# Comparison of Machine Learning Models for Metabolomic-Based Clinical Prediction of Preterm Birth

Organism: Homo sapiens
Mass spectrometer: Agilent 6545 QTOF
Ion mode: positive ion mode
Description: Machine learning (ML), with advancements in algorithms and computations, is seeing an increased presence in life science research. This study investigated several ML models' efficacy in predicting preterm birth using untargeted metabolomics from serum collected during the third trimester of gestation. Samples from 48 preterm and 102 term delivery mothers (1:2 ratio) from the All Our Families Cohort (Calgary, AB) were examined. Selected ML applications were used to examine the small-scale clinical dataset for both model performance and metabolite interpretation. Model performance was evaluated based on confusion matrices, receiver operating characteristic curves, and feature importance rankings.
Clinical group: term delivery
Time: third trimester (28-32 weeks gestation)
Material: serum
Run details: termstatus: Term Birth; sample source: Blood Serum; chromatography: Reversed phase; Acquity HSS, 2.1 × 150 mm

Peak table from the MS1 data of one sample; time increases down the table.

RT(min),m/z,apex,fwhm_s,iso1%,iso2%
2.53,296.079,9.1e2,8,-,-
2.54,119.073,2.3e3,7,-,-
2.54,172.097,1.7e3,7,-,-
2.54,148.075,8.2e2,7,-,-
2.54,102.046,3.4e3,7,-,-
2.54,105.070,2.2e3,7,-,-
2.54,283.164,1.1e3,9,-,-
2.55,210.050,5.2e3,7,-,-
2.55,93.070,3.3e3,7,-,-
2.55,185.078,3.0e3,14,-,-
2.55,225.123,1.1e3,16,-,-
2.56,132.052,1.0e3,6,-,-
2.56,282.118,3.1e3,4,13,-
2.57,280.091,1.1e3,7,-,-
2.57,167.068,1.0e3,15,-,-
2.58,211.056,1.1e3,13,-,-
2.59,175.107,2.3e3,10,-,-
2.59,310.127,1.0e3,19,-,-
2.60,127.073,1.2e3,13,-,-
2.60,189.043,4.7e3,6,-,-
2.60,118.046,2.2e3,5,-,-
2.60,92.535,1.7e3,7,-,-
2.61,87.080,1.8e3,6,-,-
2.63,101.079,9.8e2,7,-,-
2.64,328.138,3.1e3,20,-,-
2.64,228.089,1.1e3,27,-,-
2.65,203.052,2.1e3,7,-,-
2.66,199.057,5.8e3,10,-,-
2.68,114.091,9.9e2,10,-,-
2.68,116.070,9.8e2,12,-,-
2.69,173.080,1.9e3,10,-,-
2.69,90.091,1.6e3,8,-,-
2.69,240.101,1.2e3,10,-,-
2.70,204.123,5.3e3,6,11,-
2.70,214.076,2.7e3,10,-,-
2.70,261.058,2.3e3,7,-,-
2.71,239.077,1.2e3,7,-,-
2.72,125.070,6.0e3,6,-,-
2.74,192.062,3.8e3,8,9,-
2.74,180.101,1.3e3,6,-,-
2.75,145.035,9.5e2,97,-,-
2.75,187.094,1.5e3,6,-,-
2.76,186.073,9.8e2,5,-,-
2.76,261.120,1.5e3,16,-,-
2.76,231.083,8.6e2,10,-,-
2.77,120.531,9.0e2,6,-,-
2.77,181.084,9.0e2,6,-,-
2.80,205.044,2.4e3,5,-,-
2.80,86.517,1.2e3,40,-,-
2.80,195.063,8.2e2,7,-,-
2.81,295.127,1.4e3,5,-,-
2.81,164.068,1.3e3,8,-,-
2.81,185.042,1.1e3,7,-,-
2.82,184.040,1.8e3,7,-,-
2.82,147.030,1.8e3,173,-,-
2.82,224.125,2.2e3,5,-,-
2.82,240.122,1.5e3,12,-,-
2.83,226.105,9.4e2,9,-,-
2.83,147.053,1.6e3,9,-,-
2.83,334.172,1.4e3,5,-,-
2.83,321.141,1.3e3,6,-,-
2.83,307.161,7.9e2,5,-,-
2.84,144.101,8.1e2,6,-,-
2.85,185.078,3.0e3,7,-,-
2.85,84.960,3.0e3,180,-,-
2.85,216.123,1.3e3,4,-,-
2.86,320.157,1.6e3,5,-,-
2.86,284.111,9.2e2,8,-,-
2.86,218.174,8.8e2,4,-,-
2.86,132.003,5.9e3,172,-,-
2.87,224.089,1.3e3,8,-,-
2.87,182.079,1.1e3,6,-,-
2.87,171.062,2.8e3,5,-,-
2.88,201.073,2.6e3,5,-,-
2.88,81.520,8.8e2,38,-,-
2.89,215.088,2.9e3,5,-,-
2.89,319.139,7.9e2,5,-,-
2.90,167.067,2.4e3,5,-,-
2.90,156.102,1.2e3,4,-,-
2.90,342.154,7.8e2,5,-,-
2.91,255.083,1.0e3,11,-,-
2.91,125.986,5.2e3,183,-,-
2.91,133.099,1.1e3,5,-,-
2.91,200.071,7.9e2,4,-,-
2.92,222.079,4.6e3,4,-,-
2.92,158.003,2.4e3,87,-,-
2.92,259.074,2.2e3,5,15,-
2.92,302.146,1.2e3,5,-,-
2.93,184.169,2.7e3,5,14,-
2.93,102.091,8.7e2,5,-,-
2.93,172.133,9.3e2,5,-,-
2.95,164.068,2.6e3,5,-,-
2.95,106.004,8.4e2,142,-,-
2.95,219.053,1.3e3,5,-,-
2.96,117.038,5.5e3,4,-,-
2.96,279.074,3.8e3,5,13,-
2.96,212.148,8.8e2,4,-,-
2.96,233.076,8.0e2,4,-,-
2.98,138.053,2.1e3,5,-,-
2.98,116.071,1.8e3,6,-,-
2.98,242.099,2.2e3,5,-,-
2.98,180.062,2.0e3,14,-,-
2.98,181.047,1.6e3,7,-,-
2.99,379.710,2.3e3,3,27,-
2.99,220.116,1.5e3,5,-,-
2.99,212.127,1.4e3,10,-,-
2.99,228.120,4.3e3,4,11,-
2.99,273.093,1.6e3,6,-,-
3.00,195.063,1.3e3,7,-,-
3.01,223.105,9.0e2,4,-,-
3.01,231.083,4.1e3,5,13,-
3.01,437.310,8.5e2,4,-,-
3.01,207.023,7.9e2,5,-,-
3.02,214.143,1.1e3,4,-,-
3.03,332.205,1.0e3,4,-,-
3.03,146.117,9.1e2,4,-,-
3.03,289.124,1.3e3,6,-,-
3.04,203.088,1.0e3,6,-,-
3.04,218.138,2.1e3,5,16,-
3.06,225.109,1.2e3,7,-,-
3.06,238.107,2.3e3,5,-,-
3.07,192.062,8.6e2,7,-,-
3.07,257.148,7.7e2,5,-,-
3.07,170.117,3.8e3,4,9,-
3.07,247.128,1.6e3,4,-,-
3.08,171.098,4.5e3,4,9,-
3.08,201.073,3.6e3,5,-,-
3.08,185.078,3.3e3,5,9,-
3.08,257.098,3.1e3,9,-,-
3.08,176.073,3.1e3,5,-,-
3.08,183.073,2.6e3,4,-,-
3.08,229.068,5.5e3,6,9,-
3.08,181.071,4.4e3,4,-,-
3.08,215.088,1.9e3,5,-,-
3.08,276.143,8.6e2,4,-,-
3.09,431.225,3.7e3,4,-,-
3.09,123.091,1.6e3,27,-,-
3.09,182.078,1.2e3,10,-,-
3.09,142.086,1.1e3,5,-,-
3.09,239.088,7.9e2,4,-,-
3.10,169.097,4.3e3,4,11,-
3.10,144.101,1.0e3,5,-,-
3.11,201.109,1.4e3,5,-,-
3.13,172.133,1.7e3,4,-,-
3.14,251.055,1.3e3,3,-,-
3.14,87.028,1.1e3,5,-,-
3.15,170.081,1.2e3,11,-,-
3.16,219.053,3.4e3,5,-,-
3.16,107.541,1.2e3,4,-,-
3.16,279.131,1.0e3,11,-,-
3.16,183.064,2.6e3,7,-,-
3.17,224.089,2.3e3,7,-,-
3.17,173.080,1.2e3,6,-,-
3.17,300.133,3.1e3,4,-,-
3.17,225.121,1.0e3,3,-,-
3.18,156.102,8.8e2,4,-,-
3.19,242.100,1.3e3,5,-,-
3.19,235.055,8.1e2,4,-,-
3.19,319.162,2.3e3,17,21,-
3.19,100.112,2.1e3,4,-,-
3.20,146.117,4.6e3,3,8,-
3.20,193.083,9.8e2,5,-,-
3.20,185.128,4.9e3,4,9,-
3.20,247.115,1.1e3,3,-,-
3.20,126.091,9.0e2,4,-,-
3.20,155.070,8.8e2,3,-,-
3.20,168.100,7.8e2,5,-,-
3.21,287.109,2.9e3,4,-,-
3.21,126.054,2.0e3,3,-,-
3.21,108.044,1.0e3,4,-,-
3.22,221.089,3.3e3,5,-,-
3.22,211.093,3.3e3,14,-,-
3.22,208.094,1.7e3,12,-,-
3.22,227.052,1.0e3,4,-,-
3.23,247.122,9.5e2,2,-,-
3.23,61.007,1.1e3,51,-,-
3.23,209.126,8.6e2,5,-,-
3.24,214.143,3.6e3,3,13,-
3.24,143.070,2.1e3,4,-,-
3.24,165.052,9.2e2,5,-,-
3.25,261.120,3.0e3,13,13,-
3.26,276.143,4.3e3,4,15,-
3.27,165.112,2.3e3,3,-,-
3.27,175.034,1.4e3,5,-,-
3.27,153.051,8.8e2,5,-,-
3.27,164.068,8.1e2,8,-,-
3.28,404.214,3.0e3,3,19,-
3.28,966.338,2.6e3,3,42,13
3.28,944.356,2.3e3,3,39,-
3.28,491.655,4.3e3,3,41,-
3.28,472.681,2.0e3,4,55,-
3.28,244.128,1.7e3,4,-,-
3.29,189.075,1.9e3,4,-,-
3.30,273.130,9.1e2,8,-,-
3.30,196.094,7.9e2,11,-,-
3.30,258.169,3.4e3,3,14,-
3.30,250.105,9.1e2,5,-,-
3.32,213.073,6.1e3,4,-,-
3.32,209.078,4.0e3,4,12,-
3.32,191.092,3.1e3,4,17,-
3.32,283.164,1.0e3,11,-,-
3.32,194.079,1.0e3,4,-,-
3.32,181.083,5.3e3,6,-,-
3.33,199.058,2.5e3,7,-,-
3.33,582.297,9.7e2,5,33,-
3.34,290.099,9.6e2,8,-,-
3.34,180.101,8.5e2,6,-,-
3.34,269.120,2.5e3,10,20,-
3.34,248.125,9.7e2,3,-,-
3.35,542.293,2.5e3,3,29,-
3.35,182.079,1.5e3,4,-,-
3.35,115.075,8.7e2,4,-,-
3.35,109.064,8.0e2,4,-,-
3.35,323.156,2.4e3,9,-,-
3.35,260.148,1.8e3,6,-,-
3.35,289.124,1.3e3,6,-,-
3.35,222.111,1.1e3,10,-,-
3.35,167.996,1.1e3,4,-,-
3.35,351.151,1.1e3,6,-,-
3.35,254.099,8.6e2,7,-,-
3.36,207.060,5.7e3,3,-,-
3.36,127.075,4.0e3,4,9,-
3.36,247.048,1.9e3,4,-,-
3.36,145.086,1.0e3,4,-,-
3.36,241.068,1.4e3,6,-,-
3.36,254.138,1.2e3,12,-,-
3.36,191.029,1.0e3,3,-,-
3.36,277.117,1.0e3,13,-,-
3.37,243.182,6.0e3,3,27,-
3.37,229.104,5.1e3,5,10,-
3.37,485.356,1.4e3,4,26,-
3.37,334.172,1.4e3,3,-,-
3.37,395.177,9.9e2,5,-,-
3.37,273.093,8.0e2,5,-,-
3.38,367.148,4.5e3,6,17,-
3.38,163.033,3.0e3,4,-,-
3.38,225.109,2.7e3,7,-,-
3.38,367.182,1.8e3,4,-,-
3.38,202.107,1.4e3,4,-,-
3.38,184.097,2.2e3,3,-,-
3.38,228.131,1.0e3,3,-,-
3.38,219.074,8.1e2,4,-,-
3.39,120.080,1.7e3,4,-,-
3.39,189.122,1.3e3,2,-,-
3.39,321.142,1.2e3,3,-,-
3.39,298.095,1.1e3,3,-,-
3.40,225.121,2.6e3,3,-,-
3.40,227.088,6.1e3,4,-,-
3.40,187.088,5.0e3,2,-,-
3.40,249.156,8.0e2,4,-,-
3.41,233.089,2.2e3,3,-,-
3.41,223.143,2.0e3,4,-,-
3.41,139.051,1.4e3,3,-,-
3.41,256.175,1.3e3,3,-,-
3.41,323.100,9.3e2,3,-,-
3.41,239.148,4.6e3,3,10,-
3.42,201.109,1.6e3,9,-,-
3.42,89.059,1.1e3,3,-,-
3.43,293.146,4.4e3,6,14,-
3.43,219.053,2.4e3,3,-,-
3.43,111.043,1.6e3,3,-,-
3.43,73.064,1.3e3,3,-,-
3.43,133.051,8.7e2,3,-,-
3.43,569.290,1.6e3,4,29,-
3.43,167.002,1.4e3,4,-,-
3.43,173.018,1.3e3,4,-,-
3.43,87.028,1.1e3,3,-,-
3.43,126.091,9.1e2,4,-,-
3.44,172.133,9.2e2,3,-,-
3.44,117.102,1.8e3,3,-,-
3.44,307.161,9.2e2,4,-,-
3.45,181.072,3.4e3,4,-,-
3.45,267.132,2.1e3,4,-,-
3.45,221.169,1.5e3,3,-,-
3.45,346.174,8.0e2,7,-,-
3.45,200.127,2.3e3,3,13,-
3.45,323.157,1.4e3,5,-,-
3.45,241.154,8.3e2,5,-,-
3.45,142.539,8.3e2,4,-,-
3.46,257.098,3.3e3,7,-,-
3.46,122.025,1.1e3,4,-,-
3.46,391.201,9.3e2,6,-,-
3.46,431.168,8.4e2,3,-,-
3.46,275.109,5.9e3,3,-,-
3.46,143.073,5.5e3,3,-,-
3.46,130.065,4.8e3,4,12,-
3.46,117.057,3.6e3,4,-,-
3.46,249.060,3.4e3,4,-,-
3.46,142.065,3.2e3,3,-,-
3.46,160.075,2.7e3,4,16,-
3.46,394.232,2.5e3,6,22,-
3.46,115.054,2.4e3,4,-,-
3.46,302.146,2.0e3,3,-,-
3.46,289.049,1.8e3,4,-,-
3.46,478.250,1.6e3,7,24,-
3.46,447.132,1.2e3,3,-,-
3.46,276.116,9.3e2,3,-,-
3.46,379.182,8.4e2,4,-,-
3.46,635.323,7.8e2,4,-,-
3.47,91.054,2.4e3,3,-,-
3.47,243.044,1.0e3,3,-,-
3.47,195.063,1.0e3,5,-,-
3.48,270.096,1.1e3,4,-,-
3.48,436.230,1.0e3,4,-,-
3.48,203.053,1.0e3,6,-,-
3.48,390.198,4.5e3,6,-,-
3.48,266.099,1.7e3,3,-,-
3.48,256.115,8.8e2,8,-,-
3.49,229.104,4.9e3,5,9,-
3.49,431.225,3.6e3,3,-,-
3.49,238.107,3.1e3,4,15,-
3.49,301.124,2.2e3,5,-,-
3.49,432.217,7.7e2,2,-,-
3.49,208.103,1.2e3,4,-,-
3.49,515.281,9.4e2,3,-,-
3.50,200.090,1.3e3,5,-,-
3.50,372.188,4.1e3,15,24,-
3.50,464.235,1.2e3,5,23,-
3.50,180.100,9.0e2,11,-,-
3.50,338.133,8.0e2,2,-,-
3.51,289.124,5.3e3,4,14,-
3.51,114.091,1.8e3,4,-,-
3.51,321.149,9.6e2,7,-,-
3.51,299.112,7.9e2,5,-,-
3.52,269.098,4.4e3,4,-,-
3.52,172.052,2.8e3,3,11,30
3.52,120.080,1.5e3,5,-,-
3.53,237.159,4.1e3,3,14,-
3.53,240.122,3.3e3,4,-,-
3.53,197.128,2.5e3,6,-,-
3.53,178.085,2.2e3,4,14,-
3.53,258.108,1.5e3,5,-,-
3.53,153.091,7.7e2,4,-,-
3.53,193.083,5.9e3,5,-,-
3.53,199.156,1.5e3,3,32,-
3.53,303.095,1.5e3,4,-,-
3.53,262.104,1.3e3,5,-,-
3.54,445.240,3.3e3,7,22,-
3.54,189.123,3.0e3,3,11,-
3.54,602.312,2.5e3,3,27,-
3.54,259.114,1.1e3,10,-,-
3.54,173.107,1.0e3,3,-,-
3.54,233.062,2.3e3,3,-,-
3.54,177.050,1.1e3,4,-,-
3.55,144.175,4.9e3,4,10,-
3.55,506.245,3.1e3,9,-,-
3.55,115.075,1.3e3,3,-,-
3.55,102.091,9.0e2,4,-,-
3.55,253.154,7.9e2,4,-,-
3.55,271.114,3.2e3,10,-,-
3.56,418.225,1.6e3,12,-,-
3.56,337.172,1.4e3,5,-,-
3.56,167.068,9.7e2,5,-,-
3.56,404.213,2.4e3,6,17,-
3.56,432.209,2.2e3,5,22,-
3.56,286.125,8.9e2,3,-,-
3.57,105.525,3.4e3,4,-,-
3.57,448.240,1.4e3,4,-,-
3.57,261.064,1.3e3,4,-,-
3.57,150.044,1.3e3,3,-,-
3.57,210.043,1.2e3,4,-,-
3.57,410.227,8.3e2,7,-,-
3.57,113.059,3.5e3,4,-,-
3.57,153.052,3.5e3,4,-,-
3.57,263.136,2.9e3,3,15,-
3.57,305.096,2.7e3,2,14,-
3.57,327.078,2.0e3,2,-,-
3.57,131.036,2.0e3,3,-,-
3.57,299.145,8.8e2,5,-,-
3.57,97.991,8.4e2,3,-,-
3.58,126.091,3.1e3,4,-,-
3.58,319.161,3.1e3,9,-,-
3.58,96.520,1.6e3,4,-,-
3.58,240.158,1.3e3,4,-,-
3.58,617.313,1.2e3,12,-,-
3.58,56.049,1.1e3,4,-,-
3.58,226.015,9.2e2,4,-,-
3.58,193.045,8.8e2,4,-,-
3.59,542.293,5.2e3,3,-,-
3.59,165.138,2.4e3,3,-,-
3.59,103.590,1.9e3,3,-,-
3.59,543.285,1.3e3,4,-,-
3.59,298.125,1.2e3,4,-,-
3.59,126.593,8.1e2,3,-,-
3.59,151.032,4.5e3,4,-,-
3.59,148.112,3.1e3,4,-,-
3.59,545.292,2.0e3,5,-,-
3.59,200.127,1.4e3,4,-,-
3.60,267.081,8.8e2,5,-,-
3.60,271.164,8.9e2,3,-,-
3.61,211.057,2.8e3,3,-,-
3.61,243.119,1.3e3,4,-,-
3.61,275.135,1.2e3,10,-,-
3.61,303.140,2.7e3,4,16,-
3.61,239.088,1.8e3,4,15,-
3.61,154.084,1.5e3,4,-,-
3.61,112.112,1.3e3,3,-,-
3.62,229.104,4.7e3,3,-,-
3.62,182.080,3.1e3,4,-,-
3.62,132.102,1.7e3,4,-,-
